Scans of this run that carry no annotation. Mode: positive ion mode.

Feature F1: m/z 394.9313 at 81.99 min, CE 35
m/z	Abund
135.1329	29
161.1967	21
198.9287	26
215.2585	34
240.2959	45
251.1126	28
266.2782	39
277.1953	23
293.3004	43
296.3332	44
301.3101	112
310.8269	29
316.8710	20
321.1738	42
332.0934	24
333.2975	36
335.3174	42
337.1725	60
348.2949	259
349.4055	79
351.1277	66
353.2953	37
354.0452	24
359.2624	21
366.4355	21
367.4283	27
377.4336	999
386.4688	51

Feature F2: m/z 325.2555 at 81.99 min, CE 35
m/z	Abund
95.0585	31
109.0342	30
123.0523	27
131.0935	27
135.1660	24
137.1673	21
143.0723	47
157.0555	59
171.1050	54
185.1638	27
195.1558	29
197.1673	22
211.1536	25
212.1695	24
213.0648	44
225.2391	21
247.1823	143
267.1619	24
268.2880	360
269.1954	999
284.1978	23
289.3440	28
297.2855	37
307.1921	507

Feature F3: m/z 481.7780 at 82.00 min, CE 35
m/z	Abund
223.0690	39
239.9389	82
266.2470	29
272.2179	42
312.2631	32
327.3781	35
331.9409	30
335.1717	77
338.1649	29
366.4424	38
381.4205	41
386.8649	42
409.6599	46
421.3735	100
423.4701	62
428.3549	52
435.4221	49
436.5168	71
439.9359	165
445.4075	238
453.2353	34
454.2317	74
463.4218	999
464.3646	431
465.2265	53
470.1316	42
472.9384	147
473.7151	39

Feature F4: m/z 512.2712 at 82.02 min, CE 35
m/z	Abund
157.0473	105
275.2231	94
277.1114	187
297.2744	154
307.7930	91
311.2483	164
315.3650	105
319.3188	96
369.6511	144
388.2359	85
400.0035	75
424.3995	250
437.9287	164
445.1860	123
451.1030	146
456.2661	171
463.4222	128
466.3951	77
470.7561	300
480.4509	97
483.2076	150
484.3638	226
485.7014	109
493.5760	731
494.3060	999
495.3121	523
497.5757	175
503.9470	320

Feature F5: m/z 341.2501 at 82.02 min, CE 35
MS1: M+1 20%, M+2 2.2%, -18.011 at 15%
m/z	Abund
109.0130	36
120.9984	46
135.0916	43
147.0403	31
149.0977	34
161.1242	33
175.0997	23
217.1091	44
231.0638	40
247.2483	63
305.2466	26
323.2668	999
324.2758	685

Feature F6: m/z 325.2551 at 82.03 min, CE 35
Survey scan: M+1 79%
m/z	Abund
95.0676	30
109.0406	33
117.0178	23
121.0579	30
123.1160	26
131.0196	30
143.0919	42
149.0990	33
155.0915	22
157.0498	34
168.9896	23
171.0702	56
185.1694	45
211.0988	33
212.1985	21
213.2243	30
247.3076	154
249.2877	27
255.1624	21
267.0386	23
268.1572	201
269.2369	999
283.0578	29
283.8834	30
289.2853	50
306.8136	72

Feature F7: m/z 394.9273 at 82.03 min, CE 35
m/z	Abund
181.0945	35
213.2123	29
223.0697	45
227.1567	32
237.1655	34
241.1357	34
271.2830	47
279.1238	52
283.1655	40
295.1165	55
297.1471	66
301.3386	112
307.2655	42
316.9744	38
319.1857	52
321.1439	38
335.3064	87
337.3289	59
351.8564	38
353.3961	54
355.3007	49
359.4031	31
365.9485	48
369.6768	41
376.2704	349
377.3913	999
378.2375	33
386.3939	33

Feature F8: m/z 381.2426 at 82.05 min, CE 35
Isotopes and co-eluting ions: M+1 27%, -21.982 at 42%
m/z	Abund
363.2855	999
371.4580	27

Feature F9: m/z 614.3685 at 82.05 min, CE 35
m/z	Abund
209.2097	306
263.1549	110
265.0631	92
309.2858	123
336.2620	118
381.0212	95
381.7580	88
398.4044	87
399.3533	120
425.2148	129
439.4382	147
443.1672	133
509.6782	128
521.1674	153
525.5103	206
542.5306	161
543.3398	87
549.8978	82
553.5980	270
567.5955	379
568.2878	433
573.0560	140
578.1070	400
581.8997	87
587.5576	119
595.4120	603
596.4324	999
597.5002	281

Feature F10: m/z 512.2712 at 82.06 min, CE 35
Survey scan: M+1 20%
m/z	Abund
166.9713	69
196.9661	193
219.0992	80
309.1638	70
311.2685	71
321.0327	78
338.2833	270
368.3389	112
381.2693	109
411.4313	143
425.4171	143
452.5497	166
455.3705	99
461.1191	87
463.2223	73
466.4340	200
467.2937	69
470.5605	109
474.8721	158
475.5376	67
476.4849	91
477.2553	83
480.3420	63
485.5101	112
489.9426	222
493.5464	415
494.3517	999
495.0713	128

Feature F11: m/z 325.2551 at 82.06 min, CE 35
m/z	Abund
109.0847	29
120.9744	21
123.0846	43
128.9683	21
131.0005	26
135.1214	42
136.8362	24
142.9928	42
149.0557	22
151.0926	26
157.0944	40
159.0259	21
169.1425	26
171.1273	96
172.9941	22
183.1376	28
185.1057	25
212.1931	22
225.0983	42
229.2269	21
247.2922	163
268.1556	311
269.1441	999
279.2175	40
284.0819	20
289.2133	29
297.2967	27
307.2273	512

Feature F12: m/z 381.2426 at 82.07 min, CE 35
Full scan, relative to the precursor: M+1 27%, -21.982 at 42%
m/z	Abund
363.2959	999
364.3252	283

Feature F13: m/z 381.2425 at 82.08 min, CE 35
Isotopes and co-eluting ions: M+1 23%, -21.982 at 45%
m/z	Abund
363.3112	999

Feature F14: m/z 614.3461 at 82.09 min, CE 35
m/z	Abund
233.2334	105
352.2523	102
360.9399	112
404.3763	172
411.4026	149
422.4020	104
451.5391	101
468.1208	117
472.2786	118
488.1932	162
527.6868	132
541.6151	117
542.4132	117
546.7864	111
553.4835	128
555.4670	221
556.3266	134
567.6893	733
568.4275	164
573.2062	104
576.3132	96
581.8698	155
582.8132	174
594.9555	131
595.5583	632
596.4874	999
597.3144	285
605.3050	125

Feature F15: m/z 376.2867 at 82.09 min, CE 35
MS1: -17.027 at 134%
m/z	Abund
156.1767	98
161.0649	96
222.2087	299
233.2306	101
244.2202	109
254.9922	104
263.2773	110
275.1296	98
280.2098	79
292.2822	176
300.0557	106
318.2845	188
326.3448	91
330.3283	89
335.1013	484
341.2452	853
342.4150	88
344.1671	117
347.9034	127
352.9343	175
355.2899	250
357.4169	879
358.2915	999
359.1757	357
360.2162	123
367.1992	290
367.8243	461
372.6899	197

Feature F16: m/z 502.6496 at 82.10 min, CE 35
m/z	Abund
194.8303	105
245.2392	91
258.8008	108
278.1679	152
297.9303	80
313.1217	185
371.3484	123
385.3169	76
393.1425	105
395.1666	127
407.4006	97
411.0904	81
414.1220	84
426.2738	123
430.3170	113
439.5033	118
441.3619	98
442.3542	119
456.0908	164
461.2311	291
462.0606	133
467.0603	97
469.7253	81
471.4257	89
473.3036	100
478.5775	86
484.3600	999
485.1855	806

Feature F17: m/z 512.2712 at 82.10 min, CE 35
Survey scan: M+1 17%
m/z	Abund
277.3217	174
282.1541	76
325.3840	287
339.9077	95
382.2019	196
389.2360	75
393.7455	86
395.9896	106
400.1648	129
419.2972	104
423.2847	94
425.0858	87
448.4376	157
452.0386	126
453.5104	256
466.2900	230
468.5314	85
470.9512	85
476.5323	255
477.2021	73
480.3356	92
482.0207	129
483.8298	145
485.1562	152
493.3608	773
494.5493	999
495.4260	624
507.9385	80

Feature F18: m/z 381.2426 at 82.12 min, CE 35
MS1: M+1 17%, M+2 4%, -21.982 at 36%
m/z	Abund
363.2422	999
371.7267	35

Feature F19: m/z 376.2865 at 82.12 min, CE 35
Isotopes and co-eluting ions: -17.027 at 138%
m/z	Abund
117.9227	53
151.9479	56
169.2193	67
172.8535	84
210.0611	54
266.0164	46
301.2996	46
304.0439	57
306.2399	70
307.2904	91
309.3093	70
313.6649	577
321.2794	110
330.2313	76
335.0267	677
336.2839	88
341.3033	499
344.3738	119
348.9899	44
352.7099	114
354.3135	91
355.2384	120
356.1310	47
357.9553	999
359.0137	449
361.1475	197
366.9319	147
372.3007	51

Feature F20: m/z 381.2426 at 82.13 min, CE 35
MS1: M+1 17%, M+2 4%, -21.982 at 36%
m/z	Abund
363.2908	999
364.2887	450
365.3008	35
372.9559	32

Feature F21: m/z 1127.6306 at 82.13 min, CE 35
m/z	Abund
397.1790	344
474.4324	224
583.5905	321
671.1757	256
679.7247	271
771.2297	103
894.9021	182
896.3810	717
905.1720	225
974.7610	173
980.3767	560
1015.1949	194
1020.2375	93
1056.0491	282
1063.7278	175
1082.5647	136
1085.6786	252
1109.4075	999
1110.3969	962

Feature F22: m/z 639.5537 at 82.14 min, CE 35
m/z	Abund
204.9518	36
219.0283	33
271.3248	38
290.7650	33
295.2508	49
313.1269	90
324.9211	33
369.3361	85
371.2559	72
372.7899	32
387.1857	78
389.1116	172
393.1965	60
406.9233	204
428.9664	46
497.5416	37
525.5555	34
551.4703	36
567.4912	33
572.6566	43
594.4157	56
595.1921	33
611.4646	94
616.7720	33
621.4270	999
622.4210	123
629.5797	53
631.0079	33

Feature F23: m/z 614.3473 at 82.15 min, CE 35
m/z	Abund
177.1548	97
223.2792	75
247.2025	122
293.1390	74
311.8380	100
325.1923	90
329.2707	148
372.2221	83
400.4300	107
411.3586	99
499.0057	125
526.2645	213
534.2141	238
539.4211	72
543.7639	128
553.5777	298
555.8494	146
560.2734	146
567.6287	338
568.6275	201
581.6927	123
587.6346	75
591.9953	99
593.1431	120
595.1208	139
596.1475	999
597.0777	555
606.2005	86

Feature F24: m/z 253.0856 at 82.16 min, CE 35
m/z	Abund
94.9566	43
109.0925	31
123.0925	61
128.8923	96
133.0130	31
137.0448	36
138.9296	36
141.0077	43
150.9636	999
152.0275	87
159.0622	34
168.8564	84
175.0220	74
176.9092	35
179.2012	44
194.2056	40
195.1178	126
197.1259	68
208.9013	40
211.1355	114
212.0707	103
217.2557	67
224.2293	39
225.0919	305
235.0993	431
236.9400	50
238.1155	168
239.1444	82

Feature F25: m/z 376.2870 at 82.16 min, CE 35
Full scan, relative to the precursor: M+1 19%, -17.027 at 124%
m/z	Abund
139.1315	77
152.8428	96
182.8457	109
209.2025	88
222.2186	110
226.2680	148
236.1497	112
240.2454	105
246.2442	122
249.1700	72
270.2455	74
272.2006	243
309.3074	111
318.0868	67
320.2924	125
322.1854	75
329.8149	79
332.1878	81
335.3582	225
340.3692	207
341.3845	186
347.7047	138
349.0994	121
352.8505	142
357.6710	999
358.4075	225
359.1570	299
367.3658	361

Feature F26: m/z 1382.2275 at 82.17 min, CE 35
m/z	Abund
730.0130	999
899.0751	752
931.9034	753
1031.4122	168
1041.1042	168
1073.2455	879
1263.5010	255
1306.1897	488
1363.9731	308

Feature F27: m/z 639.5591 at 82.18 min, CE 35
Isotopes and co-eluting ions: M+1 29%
m/z	Abund
220.0999	36
232.9955	57
235.2547	36
255.0470	65
289.2581	47
294.3256	55
337.3737	45
369.2828	66
371.3363	120
387.2063	168
389.2039	289
390.9236	65
406.8524	68
425.4061	35
468.5473	38
534.8486	54
537.7593	59
553.7455	41
560.6580	40
578.5305	38
581.4164	58
607.6586	69
611.5326	89
619.1491	56
620.7001	233
621.4244	999
622.4158	193
630.2564	122

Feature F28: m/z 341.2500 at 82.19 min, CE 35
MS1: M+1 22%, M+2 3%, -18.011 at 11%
m/z	Abund
109.0562	29
121.0480	34
135.1282	42
149.1656	24
161.0827	29
217.1170	22
231.1874	23
245.1884	22
305.3100	21
323.2788	999

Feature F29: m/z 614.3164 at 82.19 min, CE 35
m/z	Abund
198.8547	98
269.2347	60
343.2451	51
344.6611	95
347.1874	53
374.9158	135
417.3626	51
421.3374	102
441.7982	54
483.7103	78
496.1549	85
509.7630	74
525.1411	264
537.2866	97
539.4040	59
550.3508	74
551.6265	59
555.4164	152
567.8626	188
568.7482	100
569.6129	122
578.0521	101
581.5494	90
584.4834	79
595.5486	733
596.4107	999
597.4034	288
605.2603	84

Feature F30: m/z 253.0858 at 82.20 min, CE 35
m/z	Abund
103.0510	35
108.8843	34
118.9911	25
123.0408	63
128.9931	72
133.0445	24
151.0603	999
152.0360	42
157.0858	36
161.1883	50
166.9653	86
169.0645	118
175.0640	40
177.1030	76
179.1693	70
183.1553	24
195.1407	66
197.0601	65
207.1292	104
209.0871	31
211.0576	94
212.1013	48
217.1227	92
224.0010	38
225.2250	211
235.0830	578
236.2026	38
238.2117	176

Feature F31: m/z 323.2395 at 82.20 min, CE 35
m/z	Abund
105.0186	100
109.0806	94
120.9852	148
135.1459	96
147.0315	89
149.0000	190
151.1503	94
153.1567	90
157.1151	114
161.0118	136
163.0942	133
171.0754	100
175.2093	92
183.0527	154
185.0956	91
197.1486	166
205.1803	104
209.0668	89
211.0817	154
227.1973	95
235.1154	91
239.1084	97
245.3041	284
247.2101	465
267.1936	152
277.2057	127
287.3554	234
305.2981	999

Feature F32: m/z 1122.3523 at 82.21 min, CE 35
m/z	Abund
554.1252	39
555.0721	22
646.2106	21
666.1573	60
678.1831	91
764.5096	31
765.8018	21
778.1868	190
779.7153	68
790.1308	55
791.5354	45
840.8448	25
858.0481	31
859.2419	21
878.1658	193
890.1874	271
891.1240	119
970.0500	92
990.1318	999
991.1361	214
1030.6627	22
1049.2483	22
1074.3766	48
1079.6323	24
1091.7538	54
1103.7101	29

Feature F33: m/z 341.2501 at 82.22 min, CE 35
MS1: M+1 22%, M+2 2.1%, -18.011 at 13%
m/z	Abund
109.0914	23
121.0053	28
135.0402	37
149.1041	25
175.1009	22
217.1905	33
231.1652	30
305.2981	29
323.2890	999

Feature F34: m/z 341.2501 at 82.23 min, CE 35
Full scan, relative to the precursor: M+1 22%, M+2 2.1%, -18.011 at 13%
m/z	Abund
109.0743	22
121.1455	26
247.1350	37
307.3736	68
324.3171	512
325.2758	999

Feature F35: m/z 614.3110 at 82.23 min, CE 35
m/z	Abund
269.3258	58
373.3055	67
394.0381	113
394.7335	89
411.3670	58
452.5323	59
457.6687	59
460.3363	63
476.4142	74
483.2929	57
521.3318	69
536.8106	65
547.6767	100
555.6039	54
556.8140	65
567.6596	374
568.6926	135
578.9651	169
581.6237	61
582.3133	74
590.7767	99
591.7203	116
595.4315	619
596.4556	999
597.4545	301
598.2774	75
605.3293	150
612.1707	100

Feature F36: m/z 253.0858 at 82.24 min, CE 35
m/z	Abund
95.0571	22
103.1309	24
107.1036	24
109.0617	42
123.0300	20
129.0274	108
132.9965	27
151.0358	999
152.0573	67
155.1151	62
161.1938	23
167.1675	59
169.0041	36
170.0994	29
177.0690	39
179.1265	43
193.2258	36
195.0865	58
197.2175	50
207.0680	63
211.2248	70
212.1389	40
217.2519	84
225.0417	185
235.2227	432
236.9692	24
238.1562	138

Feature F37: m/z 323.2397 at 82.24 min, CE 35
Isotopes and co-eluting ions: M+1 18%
m/z	Abund
95.0476	76
105.0400	123
106.9715	90
109.0166	105
121.0733	205
123.1611	91
135.0756	147
147.1104	88
149.1140	123
154.9809	82
157.0139	90
163.1233	78
165.1215	87
169.0735	166
170.9643	77
183.0094	234
195.0420	75
197.1272	138
213.1801	86
241.2446	106
247.2742	331
253.1256	74
267.1064	119
277.1817	120
281.2476	168
287.3323	337
295.3011	155
305.2144	999

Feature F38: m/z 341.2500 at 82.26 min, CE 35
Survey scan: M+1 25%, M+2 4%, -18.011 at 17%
m/z	Abund
109.1241	20
121.0310	37
135.0783	44
149.1468	22
161.0793	22
231.2057	22
245.1912	21
247.2120	58
305.2939	34
323.2766	999

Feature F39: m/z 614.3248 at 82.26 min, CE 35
m/z	Abund
307.2400	229
311.3278	219
338.3180	97
339.2215	73
353.3626	73
355.7021	79
370.9189	128
381.1832	95
383.1293	78
425.2926	80
443.4047	78
465.4015	103
467.6871	75
507.1415	100
511.4088	80
521.4539	97
531.3573	73
533.5937	82
564.4745	104
567.6867	200
568.4317	228
572.6491	121
582.1811	199
587.2902	125
595.7366	776
596.5272	999
597.3550	371
605.3354	107

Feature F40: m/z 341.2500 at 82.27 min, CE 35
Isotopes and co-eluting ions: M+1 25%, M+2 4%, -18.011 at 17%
m/z	Abund
108.9755	25
135.0836	21
247.1397	28
307.3195	60
324.3193	493
325.3139	999

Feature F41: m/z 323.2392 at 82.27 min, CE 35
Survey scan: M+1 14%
m/z	Abund
94.9512	111
104.9487	122
107.0824	100
109.0845	99
121.0249	135
135.1279	116
149.0947	149
163.2016	133
169.1256	153
177.0949	81
181.1843	90
182.9932	220
185.0511	100
195.1522	123
197.1244	153
199.1555	82
225.0692	88
239.2898	122
241.1445	91
245.2272	325
263.1375	105
265.1798	90
277.2105	100
281.3480	184
287.3137	168
295.1909	79
305.2824	999
308.3798	104

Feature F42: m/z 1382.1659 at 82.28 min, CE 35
m/z	Abund
605.3536	622
913.4552	200
937.8411	715
995.1388	146
1063.8909	845
1098.9468	427
1147.3306	452
1252.9683	228
1259.8467	270
1317.4023	298
1320.1565	999
1360.4705	425
1364.3862	862

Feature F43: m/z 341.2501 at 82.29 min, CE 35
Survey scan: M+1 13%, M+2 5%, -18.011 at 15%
m/z	Abund
121.0458	20
123.1398	26
247.3055	29
307.3295	58
324.3167	515
325.2652	999

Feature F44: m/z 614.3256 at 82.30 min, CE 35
m/z	Abund
191.2056	88
232.9675	92
263.1235	97
267.2223	132
354.6927	102
424.1234	88
426.8914	156
462.7013	115
467.8483	100
481.2561	295
511.0286	103
538.1848	175
551.4047	120
566.1524	123
567.6786	179
568.5195	273
569.5353	162
570.3647	283
573.7090	99
579.2694	173
582.3199	99
583.4277	108
590.8171	106
593.2404	98
595.4202	535
596.4777	999
597.2307	180
610.9391	159

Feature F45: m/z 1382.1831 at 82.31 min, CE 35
m/z	Abund
723.9491	391
759.6356	700
944.8768	260
956.9282	375
1084.7638	260
1241.0477	233
1325.6055	999
1346.1370	119

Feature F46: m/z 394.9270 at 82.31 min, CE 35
m/z	Abund
129.1241	20
201.2201	27
224.9696	20
255.2195	48
270.9609	46
283.0588	51
297.2756	38
318.6962	25
331.3112	62
334.1971	58
335.2792	79
336.3456	44
339.3901	29
341.3476	51
348.2700	180
349.2060	40
353.0626	55
354.0912	20
359.3463	38
367.1886	42
376.2522	287
377.3209	999
378.1823	37
385.2524	33
386.3052	36

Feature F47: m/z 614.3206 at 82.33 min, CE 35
m/z	Abund
235.0319	101
287.2109	139
311.1082	102
339.3652	86
349.7056	119
353.2484	120
365.3958	96
367.3304	90
381.3958	85
443.3591	96
454.4768	101
473.4302	200
509.5142	142
519.6801	93
526.5972	199
543.3740	106
553.6104	101
554.6181	100
567.7170	393
568.8928	206
570.1751	167
585.7082	124
592.8513	105
595.4526	999
596.3823	966
597.2137	620
604.7246	153
606.1337	96

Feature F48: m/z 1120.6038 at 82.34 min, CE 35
m/z	Abund
693.0917	601
748.4736	120
850.0560	72
865.6520	88
936.3347	105
957.6432	499
974.6097	874
990.3202	282
1004.9010	298
1036.6847	299
1039.8347	152
1061.6096	119
1074.5916	97
1076.5870	230
1097.1207	741
1100.3130	999
1102.5516	213
1110.0981	410

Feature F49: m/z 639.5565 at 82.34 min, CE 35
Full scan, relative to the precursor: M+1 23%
m/z	Abund
221.1420	55
232.8854	47
271.2066	42
313.0454	182
369.3690	90
371.1591	79
373.3865	78
385.3609	54
387.3635	112
389.2693	270
405.0297	42
406.2982	121
407.0844	94
466.7067	38
509.5114	43
532.5834	53
547.1197	49
553.5540	38
567.5045	59
568.6245	40
573.0040	38
579.4468	51
583.3827	38
603.7967	79
611.5168	118
620.6791	124
621.4530	999
622.5003	181

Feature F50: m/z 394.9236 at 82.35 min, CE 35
m/z	Abund
145.0945	30
194.9646	27
211.2550	33
221.2532	30
223.1153	31
225.2387	28
233.1576	33
239.1983	45
268.0107	33
279.0274	50
293.2884	43
299.2956	29
307.1757	76
309.8492	42
311.1277	47
316.3642	38
339.2932	40
348.3106	260
349.2826	123
350.2561	44
353.1801	28
354.0552	49
358.4327	45
376.3694	273
377.3390	999
379.0264	38
385.3579	94
386.3443	72

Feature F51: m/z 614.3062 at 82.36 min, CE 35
m/z	Abund
176.9817	99
223.0543	176
265.3204	104
268.3179	103
288.2173	198
307.3444	138
309.2122	98
331.1942	276
345.7797	99
383.3235	96
388.3021	157
425.2300	197
498.5414	105
508.4308	165
511.9630	113
534.4008	110
556.0483	132
558.5861	122
572.9617	347
577.1832	154
578.3503	123
581.3526	235
582.4197	129
593.3055	171
594.9204	222
595.6223	818
596.3333	999
597.2433	559

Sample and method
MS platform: LTQ-FT (Thermo Fisher Scientific)
Sample: a blank or control run
Data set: LC-MS analysis of parsley
